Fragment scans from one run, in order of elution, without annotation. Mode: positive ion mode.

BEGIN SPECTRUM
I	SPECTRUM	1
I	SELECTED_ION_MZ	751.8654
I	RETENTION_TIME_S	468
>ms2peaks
192.112|65; 213.124|44; 232.147|34; 233.114|317; 234.114|41; 248.172|31
249.142|61; 273.146|241; 274.148|57; 288.166|33; 289.176|279; 290.180|46
357.238|54; 373.229|35; 375.251|422; 376.253|99; 381.239|78; 382.241|40
399.251|1000; 400.253|246; 401.257|64; 421.228|35
END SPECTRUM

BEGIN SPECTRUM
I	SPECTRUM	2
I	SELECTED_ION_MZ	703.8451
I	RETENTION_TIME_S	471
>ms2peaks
124.965|54; 206.125|112; 220.102|52; 239.139|55; 247.131|192; 248.126|75
248.967|54; 249.146|341; 254.903|54; 289.177|202; 289.206|80; 308.955|54
329.209|235; 330.228|53; 331.222|62; 343.095|52; 351.250|881; 352.257|151
353.251|76; 357.240|157; 360.203|56; 370.252|57; 373.228|81; 375.249|1000
376.255|337; 377.255|54; 391.225|55; 699.954|61
END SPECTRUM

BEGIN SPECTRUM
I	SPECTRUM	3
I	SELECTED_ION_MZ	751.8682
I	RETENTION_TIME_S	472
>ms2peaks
193.082|90; 205.115|64; 206.127|124; 233.111|103; 235.130|64; 247.131|297
248.135|87; 253.159|124; 263.161|66; 270.159|75; 273.142|70; 289.178|354
290.178|66; 306.180|63; 329.211|203; 330.214|79; 357.238|214; 358.246|81
373.233|76; 375.250|1000; 375.310|53; 376.256|475; 377.260|81; 381.246|108
399.252|707; 400.255|267; 401.263|89; 421.231|56
END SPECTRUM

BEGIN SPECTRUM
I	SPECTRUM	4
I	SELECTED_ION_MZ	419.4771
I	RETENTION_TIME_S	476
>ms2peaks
133.063|61; 208.142|47; 237.144|60; 248.175|92; 249.146|271; 250.146|72
287.163|90; 288.207|77; 289.177|74; 289.214|85; 290.179|84; 301.211|63
317.204|75; 318.211|47; 329.209|1000; 330.212|205; 331.216|54; 333.203|54
334.221|62; 357.240|231; 358.248|190; 359.257|302; 360.256|73; 367.174|50
375.251|418; 376.254|137; 377.231|91; 401.275|54
END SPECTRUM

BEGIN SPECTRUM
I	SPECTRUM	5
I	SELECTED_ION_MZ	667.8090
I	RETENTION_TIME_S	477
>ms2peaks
219.096|56; 220.932|74; 263.044|58; 281.861|75; 285.242|77; 291.203|72
293.148|53; 300.942|60; 312.292|72; 314.176|66; 331.224|109; 333.241|518
334.247|130; 335.261|102; 336.752|55; 337.219|77; 346.004|77; 349.231|68
357.239|1000; 357.319|68; 358.244|513; 359.244|105; 361.162|68; 409.269|56
425.264|55; 466.895|58; 500.926|53; 651.384|66
END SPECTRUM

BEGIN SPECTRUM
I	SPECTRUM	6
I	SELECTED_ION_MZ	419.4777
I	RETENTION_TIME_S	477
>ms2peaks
207.134|87; 208.144|84; 237.147|116; 247.136|89; 248.174|307; 249.145|718
250.155|99; 263.180|81; 277.170|104; 287.164|148; 287.197|127; 288.157|88
288.205|499; 289.177|494; 290.184|169; 329.206|1000; 330.211|403; 331.216|114
333.205|97; 349.175|79; 351.249|136; 357.239|389; 358.246|232; 359.255|392
360.254|140; 373.233|83; 375.251|716; 376.253|189
END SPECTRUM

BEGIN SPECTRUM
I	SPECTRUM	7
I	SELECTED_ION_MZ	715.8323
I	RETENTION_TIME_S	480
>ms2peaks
132.990|62; 197.975|53; 210.117|62; 226.945|62; 239.078|58; 249.155|55
276.163|62; 306.179|53; 315.193|107; 339.196|63; 340.194|62; 340.219|56
342.196|56; 357.239|803; 358.240|280; 359.240|74; 360.241|56; 379.013|58
381.239|1000; 382.243|229; 383.258|81; 385.272|152; 386.276|65; 387.284|55
408.916|62; 531.761|63; 561.896|55; 713.579|63
END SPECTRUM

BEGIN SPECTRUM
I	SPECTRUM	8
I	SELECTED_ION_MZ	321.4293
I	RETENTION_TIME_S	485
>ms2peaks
95.086|146; 105.069|83; 109.100|234; 121.054|81; 123.116|99; 125.128|86
133.104|90; 135.119|92; 137.096|162; 137.132|164; 140.118|106; 145.110|83
151.106|88; 153.097|95; 159.120|112; 173.135|115; 177.172|95; 195.133|90
197.154|104; 205.160|95; 209.152|227; 224.178|97; 261.221|288; 278.991|85
279.231|1000; 280.238|183; 319.219|88; 319.260|92
END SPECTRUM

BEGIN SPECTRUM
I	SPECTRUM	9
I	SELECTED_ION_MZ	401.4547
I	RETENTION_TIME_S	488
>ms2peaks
129.075|63; 147.082|56; 195.094|88; 231.138|182; 232.140|205; 235.129|98
236.134|57; 250.165|55; 271.166|104; 272.175|802; 273.178|171; 275.158|73
283.166|62; 284.200|70; 286.196|59; 289.177|139; 301.176|106; 312.165|54
313.177|1000; 314.182|55; 341.203|66; 355.224|132; 359.222|156; 383.252|285
384.258|95; 385.260|109; 399.246|132; 399.306|67
END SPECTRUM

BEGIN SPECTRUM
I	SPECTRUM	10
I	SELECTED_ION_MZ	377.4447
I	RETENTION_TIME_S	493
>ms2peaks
121.025|32; 193.121|37; 237.151|33; 248.174|323; 249.177|59; 259.167|38
259.203|31; 261.182|47; 263.162|40; 265.172|31; 277.176|46; 277.217|67
288.169|42; 289.178|1000; 290.181|185; 291.183|34; 318.239|37; 335.218|51
359.254|180; 360.260|72; 375.249|66
END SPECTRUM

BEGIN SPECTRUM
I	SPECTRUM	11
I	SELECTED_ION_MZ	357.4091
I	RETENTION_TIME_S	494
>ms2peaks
120.088|122; 121.100|141; 125.095|143; 133.096|143; 149.131|255; 155.107|122
157.103|122; 173.119|129; 174.121|192; 175.149|119; 177.124|217; 179.150|134
195.137|1000; 197.137|148; 210.153|134; 213.146|199; 213.172|119; 223.962|153
240.165|127; 247.093|129; 259.205|134; 260.217|119; 261.179|173; 277.217|285
278.221|197; 296.238|173; 315.197|185; 320.257|127
END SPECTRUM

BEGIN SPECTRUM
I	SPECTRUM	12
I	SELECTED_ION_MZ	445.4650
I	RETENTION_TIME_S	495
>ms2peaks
155.080|109; 159.077|128; 177.037|113; 223.141|96; 237.147|257; 238.150|96
248.171|133; 249.157|198; 259.168|109; 289.178|461; 290.190|120; 291.182|102
299.179|104; 306.177|163; 316.215|115; 318.125|115; 359.253|261; 360.258|291
362.268|107; 376.245|94; 377.269|1000; 378.266|302; 381.104|100; 384.268|148
399.246|554; 400.250|302; 401.255|183; 443.339|148
END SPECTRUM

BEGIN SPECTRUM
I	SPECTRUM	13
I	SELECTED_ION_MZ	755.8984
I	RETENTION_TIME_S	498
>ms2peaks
188.081|47; 191.101|82; 195.099|59; 232.142|106; 233.146|84; 235.138|57
248.171|45; 249.145|266; 261.143|93; 271.141|47; 273.144|491; 274.154|114
277.175|49; 289.175|58; 308.805|40; 323.069|44; 327.186|46; 377.263|454
378.266|101; 381.236|42; 383.251|63; 384.267|68; 388.295|51; 392.344|43
395.254|43; 399.253|75; 401.264|1000; 402.268|220
END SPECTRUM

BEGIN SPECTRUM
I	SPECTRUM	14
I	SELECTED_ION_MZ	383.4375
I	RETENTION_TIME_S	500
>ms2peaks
153.047|267; 176.108|267; 191.138|274; 219.138|293; 244.165|312; 249.146|261
264.066|318; 275.133|293; 275.830|337; 283.207|357; 285.223|267; 285.303|363
291.198|280; 304.197|267; 304.259|420; 310.313|280; 320.232|401; 321.243|325
324.322|331; 341.210|478; 349.221|293; 357.167|267; 358.190|267; 359.257|280
366.172|357; 367.433|312; 381.245|1000; 381.319|286
END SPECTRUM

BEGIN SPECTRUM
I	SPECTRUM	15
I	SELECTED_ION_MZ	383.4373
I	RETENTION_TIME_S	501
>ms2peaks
121.097|366; 131.086|321; 133.100|358; 141.068|351; 147.117|381; 153.022|381
163.913|336; 173.151|381; 181.064|470; 201.205|343; 223.147|314; 230.164|351
232.152|358; 257.189|328; 264.764|321; 269.189|336; 282.283|441; 285.233|366
287.094|328; 303.198|306; 324.322|306; 337.941|343; 341.207|1000; 342.204|306
343.128|336; 353.192|358; 362.855|321; 381.243|493
END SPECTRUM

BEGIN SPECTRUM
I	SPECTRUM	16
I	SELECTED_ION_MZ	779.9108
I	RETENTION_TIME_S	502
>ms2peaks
156.139|41; 192.107|91; 221.112|71; 222.120|41; 232.103|41; 233.114|840
234.116|142; 235.119|41; 249.158|46; 250.117|74; 250.148|43; 273.149|52
347.227|41; 359.209|42; 383.255|108; 384.260|52; 399.228|100; 401.265|1000
402.270|392; 403.269|94; 403.338|41; 405.119|53; 423.246|66; 424.260|41
429.143|42; 499.303|56; 647.984|45; 777.543|112
END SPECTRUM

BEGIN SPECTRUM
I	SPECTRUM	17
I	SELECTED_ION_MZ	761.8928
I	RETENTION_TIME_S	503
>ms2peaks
149.097|52; 181.077|38; 221.941|39; 226.943|61; 233.112|145; 252.871|43
257.042|38; 259.148|46; 283.725|39; 288.933|56; 290.155|49; 291.190|41
297.220|45; 341.207|59; 342.221|41; 352.899|44; 358.057|40; 359.250|63
377.239|41; 381.241|58; 383.254|1000; 384.259|285; 385.259|74; 401.264|63
402.270|61; 470.241|40; 616.420|45; 619.248|44
END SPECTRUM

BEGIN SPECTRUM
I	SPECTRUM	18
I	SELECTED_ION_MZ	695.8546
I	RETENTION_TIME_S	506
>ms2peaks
317.209|41; 321.238|123; 322.242|57; 359.255|1000; 360.259|296; 401.265|45
END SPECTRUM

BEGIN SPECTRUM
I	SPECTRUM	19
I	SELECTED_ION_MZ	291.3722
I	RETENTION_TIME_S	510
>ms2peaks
80.049|63; 119.086|55; 121.057|60; 121.099|101; 128.084|59; 131.084|79
135.116|202; 149.091|75; 151.110|63; 158.119|62; 158.962|134; 160.131|400
163.113|58; 167.104|72; 175.115|61; 183.143|64; 187.146|87; 204.155|64
213.162|204; 231.176|233; 232.179|125; 235.165|91; 249.185|1000; 250.186|149
251.196|87; 273.218|90; 289.131|95; 289.178|70
END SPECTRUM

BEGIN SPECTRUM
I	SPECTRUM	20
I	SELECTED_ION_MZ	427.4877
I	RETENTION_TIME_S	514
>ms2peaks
164.080|87; 181.082|188; 197.090|71; 220.105|73; 226.950|131; 257.149|250
261.147|75; 297.180|73; 298.189|498; 299.193|134; 301.173|67; 307.248|68
311.295|89; 313.175|85; 315.194|251; 327.192|197; 327.228|92; 328.197|117
339.191|1000; 340.198|266; 341.199|101; 356.195|212; 359.252|173; 360.265|77
385.235|123; 409.269|241; 410.276|117; 425.314|71
END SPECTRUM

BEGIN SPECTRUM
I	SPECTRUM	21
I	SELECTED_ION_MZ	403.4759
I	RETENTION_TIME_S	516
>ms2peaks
134.999|86; 151.071|76; 165.085|64; 207.136|139; 213.117|77; 215.149|62
233.150|95; 234.160|135; 236.173|114; 265.177|225; 274.189|341; 275.196|71
277.177|590; 278.180|96; 287.204|78; 288.207|70; 289.176|80; 303.198|138
315.192|1000; 316.199|192; 317.208|104; 318.212|102; 319.213|66; 361.232|78
362.241|96; 385.269|552; 386.277|126; 401.258|85
END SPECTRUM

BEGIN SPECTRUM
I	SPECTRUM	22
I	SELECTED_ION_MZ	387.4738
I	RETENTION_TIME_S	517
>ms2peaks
121.098|103; 135.004|89; 192.098|118; 206.127|112; 209.125|85; 221.135|93
224.255|89; 227.076|93; 227.148|93; 231.172|81; 247.094|89; 251.050|103
272.927|91; 275.157|81; 295.903|89; 297.078|85; 299.872|85; 311.230|109
317.239|97; 327.234|188; 341.109|91; 341.244|1000; 342.250|171; 343.247|109
349.248|103; 369.274|85; 371.226|190; 385.268|229
END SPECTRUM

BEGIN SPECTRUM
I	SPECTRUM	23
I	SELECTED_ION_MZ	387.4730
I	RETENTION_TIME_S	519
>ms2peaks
119.088|98; 129.052|86; 149.014|84; 149.868|80; 160.098|128; 167.031|84
177.024|88; 180.084|90; 184.892|88; 187.158|118; 197.096|88; 211.150|96
252.877|90; 259.083|94; 267.128|114; 286.203|90; 287.200|96; 289.203|96
302.932|92; 315.159|82; 327.232|90; 341.198|108; 341.244|1000; 342.245|475
345.248|90; 350.324|88; 385.172|88; 385.274|599
END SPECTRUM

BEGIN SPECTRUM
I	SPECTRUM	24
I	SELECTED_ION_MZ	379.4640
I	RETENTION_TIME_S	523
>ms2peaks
124.051|90; 137.055|203; 149.092|312; 150.100|87; 181.047|81; 181.088|89
193.123|152; 207.135|175; 223.135|81; 235.164|87; 236.174|429; 244.182|83
251.157|221; 252.162|96; 254.181|84; 263.162|242; 264.205|89; 265.176|373
277.176|1000; 278.179|283; 305.206|211; 327.232|134; 331.214|89; 337.235|117
361.272|429; 362.271|196; 377.203|86; 377.269|117
END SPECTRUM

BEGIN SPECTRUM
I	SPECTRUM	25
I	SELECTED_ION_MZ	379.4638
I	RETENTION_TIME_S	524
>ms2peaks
124.048|31; 137.056|45; 149.095|80; 156.040|30; 179.105|32; 207.134|98
234.123|31; 236.171|116; 237.179|45; 248.172|49; 249.143|50; 251.164|109
265.178|88; 276.169|43; 277.177|1000; 278.179|239; 279.234|51; 280.236|32
291.191|57; 296.194|31; 305.209|53; 319.220|39; 334.282|57; 361.271|148
END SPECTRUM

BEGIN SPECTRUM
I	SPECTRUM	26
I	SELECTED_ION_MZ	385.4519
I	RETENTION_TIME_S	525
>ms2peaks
109.105|31; 143.082|37; 217.121|57; 234.156|37; 327.229|49; 341.236|34
383.255|1000
END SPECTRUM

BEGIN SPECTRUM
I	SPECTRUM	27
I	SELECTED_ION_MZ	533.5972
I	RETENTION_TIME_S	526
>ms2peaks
150.105|62; 173.083|54; 181.083|53; 195.103|46; 197.076|109; 208.140|116
231.138|51; 237.150|72; 249.146|67; 272.230|47; 275.165|55; 287.159|84
289.182|80; 290.180|60; 329.137|54; 329.208|593; 330.212|270; 331.216|90
337.239|63; 357.238|106; 358.247|108; 359.255|149; 375.247|73; 445.290|109
446.295|87; 487.341|1000; 488.344|463; 489.345|67
END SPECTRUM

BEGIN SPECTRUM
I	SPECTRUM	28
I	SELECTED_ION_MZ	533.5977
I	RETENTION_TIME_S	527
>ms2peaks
133.059|63; 197.076|90; 223.132|51; 249.144|247; 287.166|52; 287.195|78
288.203|83; 289.179|160; 290.182|99; 307.184|49; 315.230|104; 318.214|57
329.208|843; 330.208|250; 331.223|83; 357.240|126; 358.246|228; 359.254|137
360.261|65; 375.244|50; 403.253|51; 437.081|49; 445.295|99; 487.339|1000
488.343|542; 489.345|128; 490.357|73; 531.407|50
END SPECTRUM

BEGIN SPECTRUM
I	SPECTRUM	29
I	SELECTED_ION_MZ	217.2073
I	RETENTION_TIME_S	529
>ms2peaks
100.094|359; 109.100|504; 117.072|466; 130.997|267; 134.103|397; 155.105|1000
155.973|390; 156.112|221; 168.099|397; 173.118|344; 179.067|305; 201.140|305
207.124|359; 215.100|435; 215.124|382; 215.177|374
END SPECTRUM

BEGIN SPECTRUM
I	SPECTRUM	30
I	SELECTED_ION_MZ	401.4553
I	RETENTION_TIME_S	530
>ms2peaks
121.099|52; 191.012|46; 192.182|46; 205.124|48; 221.169|44; 223.140|49
232.152|44; 233.120|45; 260.165|49; 273.143|117; 273.180|45; 283.262|55
284.260|53; 299.155|52; 299.248|45; 310.307|55; 318.931|44; 332.115|50
332.957|52; 341.245|1000; 342.249|206; 343.256|116; 357.235|49; 359.212|54
385.271|54; 399.216|105; 399.246|95; 399.309|50
END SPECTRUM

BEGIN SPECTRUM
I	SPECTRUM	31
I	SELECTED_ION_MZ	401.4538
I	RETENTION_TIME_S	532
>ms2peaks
134.039|77; 181.105|77; 184.208|73; 193.089|92; 198.107|70; 248.898|73
263.200|75; 268.964|178; 273.142|89; 274.184|75; 275.156|75; 277.209|72
279.214|86; 283.270|222; 308.197|84; 316.233|77; 324.824|79; 341.112|89
341.245|1000; 342.246|421; 343.245|138; 348.371|99; 357.240|77; 398.413|73
399.120|89; 399.209|354; 399.272|113; 399.313|94
END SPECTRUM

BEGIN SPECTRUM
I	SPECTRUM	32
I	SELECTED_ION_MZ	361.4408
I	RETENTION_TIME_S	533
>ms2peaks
91.056|83; 99.046|105; 105.068|83; 107.083|90; 118.032|95; 123.116|86
135.119|90; 141.073|80; 152.185|95; 158.960|108; 189.171|103; 191.147|95
199.162|88; 205.161|81; 207.179|76; 221.149|78; 226.949|263; 237.182|76
247.205|615; 283.199|90; 285.220|102; 303.232|739; 304.232|222; 317.206|142
319.224|112; 320.245|95; 321.245|195; 359.253|1000
END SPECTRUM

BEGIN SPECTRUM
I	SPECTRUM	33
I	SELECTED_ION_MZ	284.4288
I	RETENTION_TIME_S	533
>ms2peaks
102.094|985; 117.068|772; 119.087|742; 130.123|727; 131.086|1000; 145.114|712
147.014|727; 159.113|682; 165.161|576; 214.213|757; 219.059|621; 229.194|621
242.152|727; 242.251|636; 247.172|742; 257.219|636
END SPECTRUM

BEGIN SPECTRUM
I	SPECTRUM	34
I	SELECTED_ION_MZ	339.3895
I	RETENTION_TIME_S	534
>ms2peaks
121.065|173; 137.094|282; 143.087|277; 153.126|195; 166.050|305; 169.124|236
170.110|200; 170.128|177; 171.110|241; 178.097|214; 178.129|227; 181.118|168
185.116|182; 187.147|232; 197.090|195; 203.050|191; 209.044|273; 212.235|168
234.149|218; 243.219|191; 261.216|327; 277.212|259; 278.221|318; 279.232|1000
280.232|337; 291.212|195; 299.204|232; 320.198|223
END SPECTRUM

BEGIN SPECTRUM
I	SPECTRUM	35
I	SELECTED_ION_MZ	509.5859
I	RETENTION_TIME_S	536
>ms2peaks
145.072|92; 149.091|90; 183.108|92; 207.113|122; 208.142|92; 220.928|84
233.152|120; 239.128|88; 249.144|1000; 250.153|174; 263.034|96; 277.177|90
278.182|90; 297.143|114; 333.234|180; 334.157|86; 334.235|138; 337.242|144
338.235|82; 349.249|92; 351.245|84; 366.261|90; 411.272|88; 463.345|84
474.292|94; 507.298|146; 507.331|134; 507.812|84
END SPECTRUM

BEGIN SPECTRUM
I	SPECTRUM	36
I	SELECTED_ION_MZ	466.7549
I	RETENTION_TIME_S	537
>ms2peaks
97.064|734; 107.962|719; 145.106|781; 172.132|859; 176.033|781; 177.114|766
209.065|656; 228.885|938; 241.881|625; 254.718|797; 261.034|734; 263.056|797
293.247|687; 297.243|750; 307.131|687; 312.984|687; 315.216|750; 323.690|1000
332.958|703; 333.053|813; 374.135|766; 376.193|703; 381.164|703; 399.126|672
448.374|656; 455.993|687; 463.347|672; 463.762|797
END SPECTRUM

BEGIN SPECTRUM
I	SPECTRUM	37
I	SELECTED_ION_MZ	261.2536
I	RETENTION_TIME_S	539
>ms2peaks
133.954|534; 163.145|500; 185.130|421; 189.087|477; 208.139|443; 211.120|625
245.143|432; 258.279|511; 259.085|409; 259.131|500; 259.279|1000
END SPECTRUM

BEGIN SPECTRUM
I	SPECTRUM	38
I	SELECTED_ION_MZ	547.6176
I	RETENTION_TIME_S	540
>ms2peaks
109.100|64; 147.077|60; 173.102|61; 201.129|64; 207.138|60; 208.145|96
211.096|76; 222.121|60; 238.747|61; 287.156|83; 289.177|117; 290.177|62
317.207|77; 329.208|370; 330.208|130; 331.212|73; 351.252|103; 357.244|219
358.246|161; 359.253|131; 360.270|66; 375.254|84; 434.288|60; 481.261|60
501.358|1000; 502.363|270; 503.356|121; 524.917|60
END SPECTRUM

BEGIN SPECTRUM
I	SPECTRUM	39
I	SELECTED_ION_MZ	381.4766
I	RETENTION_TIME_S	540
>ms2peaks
105.069|512; 107.083|500; 141.116|428; 158.964|453; 168.112|441; 175.951|500
177.095|679; 185.888|548; 192.097|428; 221.119|548; 226.946|584; 237.138|417
243.944|345; 253.189|631; 287.118|441; 291.151|476; 299.214|428; 315.117|428
315.229|405; 316.234|679; 322.663|584; 341.205|512; 361.191|643; 379.206|1000
END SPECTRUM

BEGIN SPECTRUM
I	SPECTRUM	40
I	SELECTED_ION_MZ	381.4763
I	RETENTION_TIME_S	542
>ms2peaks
139.112|198; 177.085|157; 181.124|198; 195.135|168; 222.097|205; 240.237|149
242.918|131; 257.184|194; 315.227|1000; 316.235|239; 338.337|168; 341.206|127
376.725|201; 379.207|164; 379.245|149; 379.281|142
END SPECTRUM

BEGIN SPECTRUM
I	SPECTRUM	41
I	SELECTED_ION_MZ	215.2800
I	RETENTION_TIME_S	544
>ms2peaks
131.082|1000; 139.112|702; 146.106|719; 155.110|860; 155.137|948; 159.115|790
170.998|754; 171.089|754; 173.131|632; 175.105|754; 179.103|649; 183.095|842
192.150|895; 200.991|702; 213.145|860
END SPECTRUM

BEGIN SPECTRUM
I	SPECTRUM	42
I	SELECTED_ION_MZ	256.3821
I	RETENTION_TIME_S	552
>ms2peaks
97.097|87; 110.104|109; 111.116|118; 121.105|120; 123.114|161; 135.120|102
136.135|107; 139.110|122; 140.109|107; 143.106|94; 157.121|157; 177.164|492
178.163|83; 179.077|89; 187.101|87; 189.079|102; 189.107|109; 191.005|113
195.139|107; 195.174|1000; 196.176|168; 209.186|85; 212.126|85; 213.185|523
214.187|94; 229.157|98; 238.250|83; 251.045|126
END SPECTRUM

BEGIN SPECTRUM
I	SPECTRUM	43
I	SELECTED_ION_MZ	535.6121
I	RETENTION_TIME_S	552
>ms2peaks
174.942|99; 175.959|99; 185.142|101; 226.954|101; 245.147|90; 248.138|92
255.188|101; 269.032|169; 277.168|101; 289.175|1000; 290.183|126; 303.187|101
312.897|144; 327.230|90; 333.765|126; 361.265|103; 362.271|115; 377.264|106
378.262|101; 393.258|119; 398.257|101; 447.310|121; 469.315|106; 470.791|92
489.355|627; 490.353|438; 533.216|115; 533.353|99
END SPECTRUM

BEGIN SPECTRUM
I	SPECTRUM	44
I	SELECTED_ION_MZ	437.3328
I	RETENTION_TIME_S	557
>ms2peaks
93.069|193; 107.086|205; 123.055|193; 134.097|184; 177.115|250; 177.163|467
182.938|188; 184.893|221; 184.937|258; 203.962|254; 212.200|205; 243.233|193
249.146|336; 250.149|221; 277.176|1000; 278.178|324; 282.036|184; 291.198|188
301.219|221; 319.293|229; 365.258|209; 371.163|250; 393.069|188; 397.190|184
409.219|295; 416.913|201; 429.787|193; 435.228|439
END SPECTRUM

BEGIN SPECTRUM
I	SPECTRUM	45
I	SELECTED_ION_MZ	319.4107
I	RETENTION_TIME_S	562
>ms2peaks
95.089|111; 105.072|103; 107.086|120; 121.100|196; 131.156|88; 135.116|172
147.116|229; 149.099|86; 149.129|138; 157.122|85; 159.118|172; 161.132|296
163.151|139; 175.107|119; 175.149|144; 181.118|125; 185.129|147; 195.141|160
196.137|108; 207.136|131; 213.161|243; 235.175|86; 241.196|257; 242.203|103
259.206|448; 260.213|111; 277.215|1000; 278.217|227
END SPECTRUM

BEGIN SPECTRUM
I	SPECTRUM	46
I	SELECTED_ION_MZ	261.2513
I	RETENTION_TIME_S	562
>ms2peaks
75.906|603; 105.067|666; 109.100|714; 127.113|873; 145.104|936; 161.137|777
161.992|762; 175.143|619; 186.132|730; 241.189|524; 257.256|1000; 259.213|651
259.286|619
END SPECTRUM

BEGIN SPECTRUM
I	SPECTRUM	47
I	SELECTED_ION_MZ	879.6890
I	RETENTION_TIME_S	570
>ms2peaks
116.054|43; 172.115|179; 286.035|35; 471.105|1000; 472.108|270; 473.103|625
474.104|142; 475.101|80; 476.098|32
END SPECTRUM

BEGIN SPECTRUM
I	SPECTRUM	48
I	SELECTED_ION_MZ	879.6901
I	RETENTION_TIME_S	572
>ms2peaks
172.115|99; 471.106|1000; 472.108|220; 473.103|537; 474.106|96; 475.099|77
END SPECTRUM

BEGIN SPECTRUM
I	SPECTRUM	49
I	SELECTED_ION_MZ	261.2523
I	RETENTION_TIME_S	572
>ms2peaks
157.009|487; 159.113|622; 164.070|608; 172.031|487; 176.105|608; 228.149|865
259.074|703; 259.116|1000
END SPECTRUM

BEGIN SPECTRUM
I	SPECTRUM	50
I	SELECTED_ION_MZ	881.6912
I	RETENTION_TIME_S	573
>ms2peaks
116.053|39; 128.141|30; 172.114|240; 173.119|41; 226.951|34; 268.025|32
269.162|30; 286.036|63; 288.037|89; 304.133|33; 362.923|30; 379.193|49
430.905|44; 447.255|37; 471.104|1000; 472.107|352; 473.101|816; 474.106|195
475.099|159; 476.101|86
END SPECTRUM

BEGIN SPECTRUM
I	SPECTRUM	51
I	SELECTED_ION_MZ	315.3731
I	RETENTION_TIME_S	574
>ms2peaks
117.066|800; 118.076|720; 159.118|740; 217.060|780; 234.884|700; 248.044|840
256.054|840; 257.188|1000; 271.140|940; 276.880|960; 313.206|720; 313.240|480
END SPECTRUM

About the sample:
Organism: Cyanobacteria
MS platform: maXis
Preparation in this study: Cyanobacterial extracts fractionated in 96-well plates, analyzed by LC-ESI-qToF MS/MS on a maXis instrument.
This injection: method: LC-ESI-qToF MS/MS, maXis
Dataset: Cyanobacteria
MassIVE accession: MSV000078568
